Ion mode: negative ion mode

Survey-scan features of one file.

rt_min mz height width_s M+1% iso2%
8.67 126.928 4.1e0 3 - -
8.67 206.820 3.0e0 3 - -
8.68 577.111 7.1e0 9 - -
8.68 199.803 6.1e0 10 - -
8.68 225.892 4.1e0 5 - -
8.68 184.867 3.0e0 5 - -
8.68 134.989 1.4e1 4 - -
8.69 102.950 2.1e1 10 - -
8.69 178.981 1.2e1 5 - -
8.69 170.836 1.0e1 7 - -
8.69 152.911 7.9e0 6 - -
8.69 379.789 5.1e0 5 - -
8.69 162.904 4.1e0 3 - -
8.69 600.674 3.0e0 3 - -
8.70 127.870 1.7e1 4 - -
8.70 1139.262 2.0e0 5 - -
8.71 103.919 1.5e1 13 - -
8.71 101.936 1.0e1 6 - -
8.71 189.860 6.1e0 4 - -
8.71 262.860 5.1e0 4 - -
8.71 165.918 3.0e0 4 - -
8.72 137.010 3.2e1 11 - -
8.72 134.891 1.8e1 4 - -
8.72 161.861 1.6e1 3 - -
8.72 157.866 8.1e0 5 - -
8.74 114.932 1.1e1 12 - -
8.74 173.867 8.4e0 3 - -
8.74 197.892 3.0e0 5 - -
8.75 162.842 1.7e1 8 - -
8.75 118.992 6.1e0 5 - -
8.76 125.873 3.1e1 12 - -
8.76 125.927 1.1e1 4 - -
8.76 165.905 5.1e0 7 - -
8.76 142.880 4.1e0 5 - -
8.76 420.799 4.1e0 4 - -
8.77 168.837 7.1e0 6 - -
8.78 469.785 5.1e0 4 - -
8.78 241.794 2.0e0 4 - -
8.79 125.876 3.1e1 15 - -
8.79 160.843 1.5e1 4 - -
8.79 178.977 1.1e1 8 - -
8.79 102.949 2.7e1 12 - -
8.79 175.879 4.9e0 4 - -
8.80 162.983 1.2e1 5 - -
8.80 273.789 2.0e0 4 - -
8.81 125.931 1.0e1 4 - -
8.81 145.927 8.1e0 4 - -
8.81 136.889 8.1e0 8 - -
8.81 208.828 5.1e0 3 - -
8.81 130.893 5.0e0 5 - -
8.81 127.934 3.0e0 4 - -
8.81 579.645 2.0e0 4 - -
8.81 154.949 2.0e0 3 - -
8.82 263.863 4.9e0 4 - -
8.83 144.918 1.4e1 7 - -
8.83 233.898 4.1e0 5 - -
8.83 221.847 3.0e0 3 - -
8.84 134.992 1.6e1 10 - -
8.84 122.900 5.1e0 8 - -
8.85 117.929 2.1e1 6 - -
8.85 173.871 1.1e1 10 - -
8.85 135.897 9.1e0 5 - -
8.85 159.864 8.2e0 6 - -
8.86 163.854 1.0e1 7 - -
8.86 614.656 2.0e0 4 - -
8.87 262.855 9.7e0 2 - -
8.88 159.881 7.1e0 4 - -
8.88 118.993 5.1e0 3 - -
8.88 126.939 3.0e0 4 - -
8.88 968.437 2.0e0 3 - -
8.89 1398.476 2.0e0 3 - -
8.91 135.907 9.0e0 5 - -
8.92 100.934 2.2e1 18 - -
8.92 118.989 9.5e0 4 - -
8.93 123.903 8.1e0 4 - -
8.93 101.943 8.1e0 3 - -
8.93 153.877 7.1e0 4 - -
8.95 134.898 2.2e1 7 - -
8.95 352.846 4.1e0 6 - -
8.95 647.339 3.4e1 7 - -
8.95 510.030 1.9e1 4 - -
8.95 647.004 1.7e1 5 - -
8.95 114.935 1.3e1 3 - -
8.95 134.991 1.0e1 3 - -
8.95 178.868 4.8e0 4 - -
8.96 677.006 4.1e0 7 - -
8.97 647.329 3.1e1 4 - -
8.98 520.056 2.2e1 6 - -
8.98 178.973 8.1e0 6 - -
8.99 511.104 2.0e1 3 - -
8.99 118.939 5.1e0 6 - -
9.00 694.350 8.6e0 6 - -
9.01 162.983 1.2e1 5 - -
9.01 165.902 5.1e0 4 - -
9.01 134.893 2.0e1 4 - -
9.01 144.923 1.7e1 7 - -
9.01 153.869 8.7e0 5 - -
9.02 647.016 2.1e1 7 - -
9.02 125.931 1.5e1 7 - -
9.02 101.937 1.0e1 5 - -
9.03 693.325 1.6e1 7 - -
9.03 160.842 1.5e1 7 - -
9.03 112.988 4.1e0 5 - -
9.04 137.011 3.3e1 3 - -
9.05 162.978 1.1e1 5 - -
9.06 117.930 2.6e1 3 - -
9.08 221.154 2.1e1 5 - -
9.08 174.878 1.6e1 6 - -
9.08 173.868 9.6e0 5 - -
9.09 207.841 8.1e0 9 - -
9.09 272.791 6.1e0 6 - -
9.10 556.002 1.2e1 6 - -
9.10 134.987 1.2e1 3 - -
9.11 136.894 1.2e1 5 - -
9.11 216.858 8.1e0 4 - -
9.11 143.867 6.1e0 4 - -
9.12 221.158 2.2e1 9 - -
9.12 510.033 1.3e1 4 - -
9.12 178.979 7.1e0 3 - -
9.12 170.834 1.9e1 5 - -
9.12 145.928 1.4e1 10 - -
9.13 183.012 1.9e1 5 - -
9.14 197.811 1.0e1 3 - -
9.15 163.854 1.0e1 5 - -
9.15 144.937 7.1e0 3 - -
9.15 123.903 6.1e0 3 - -
9.17 123.903 6.1e0 3 - -
9.18 112.984 5.1e0 7 - -
9.19 100.931 2.7e1 6 - -
9.19 173.871 1.7e1 12 - -
9.19 118.936 7.1e0 5 - -
9.20 102.949 2.6e1 14 - -
9.21 103.921 1.4e1 15 - -
9.21 368.977 9.1e0 6 - -
9.22 218.860 6.1e0 8 - -
9.23 141.866 1.0e1 7 - -
9.23 162.984 1.4e1 4 - -
9.23 217.870 9.1e0 4 - -
9.25 112.984 5.1e0 7 - -
9.27 405.273 1.0e1 5 - -
9.27 178.868 5.1e0 4 - -
9.27 171.893 4.1e0 5 - -
9.28 160.846 1.5e1 12 - -
9.28 145.930 1.3e1 2 - -
9.28 647.315 1.5e1 4 - -
9.28 119.913 4.1e0 5 - -
9.29 146.937 1.7e1 4 - -
9.29 511.091 1.3e1 4 - -
9.30 174.877 1.1e1 4 - -
9.31 236.109 2.2e1 6 - -
9.31 127.870 1.9e1 6 - -
9.31 183.018 1.2e1 5 - -
9.31 172.831 7.8e0 3 - -
9.31 147.891 6.7e0 4 - -
9.32 100.931 2.6e1 4 - -
9.32 153.874 6.1e0 8 - -
9.33 101.932 9.3e0 3 - -
9.33 199.804 7.1e0 3 - -
9.34 114.935 9.1e0 2 - -
9.34 262.863 5.6e0 4 - -
9.34 206.976 2.1e1 5 - -
9.34 221.158 1.0e1 6 - -
9.34 141.868 9.8e0 3 - -
9.34 528.098 7.7e0 4 - -
9.35 161.860 1.1e1 6 - -
9.36 118.994 1.1e1 11 - -
9.36 501.143 9.4e0 7 - -
9.36 123.904 7.1e0 8 - -
9.37 145.931 1.1e1 5 - -
9.37 178.976 9.1e0 9 - -
9.38 101.944 1.0e1 8 - -
9.39 183.014 1.2e1 5 - -
9.39 647.322 1.5e1 8 - -
9.39 290.784 3.0e0 4 - -
9.40 172.832 1.0e1 5 - -
9.40 180.858 6.1e0 4 - -
9.41 173.877 1.7e1 4 - -
9.41 134.896 1.4e1 7 - -
9.41 159.873 1.1e1 8 - -
9.41 128.925 4.1e0 5 - -
9.42 162.981 1.3e1 5 - -
9.43 114.935 1.6e1 6 - -
9.43 207.837 1.0e1 6 - -
9.43 457.192 3.0e0 4 - -
9.43 333.776 3.0e0 5 - -
9.44 293.171 1.8e1 5 - -
9.45 125.874 3.7e1 39 - -
9.45 221.152 1.6e1 3 - -
9.45 112.984 7.5e0 6 - -
9.45 236.106 2.1e1 6 - -
9.45 160.903 3.9e0 7 - -
9.46 172.834 1.5e1 8 - -
9.46 177.864 6.8e0 3 - -
9.46 200.851 4.1e0 5 - -
9.47 144.918 1.4e1 4 - -
9.48 136.894 1.5e1 8 - -
9.49 103.917 1.3e1 4 - -
9.49 293.178 1.3e1 4 - -
9.49 138.009 2.0e0 4 - -
9.50 102.950 2.6e1 42 - -
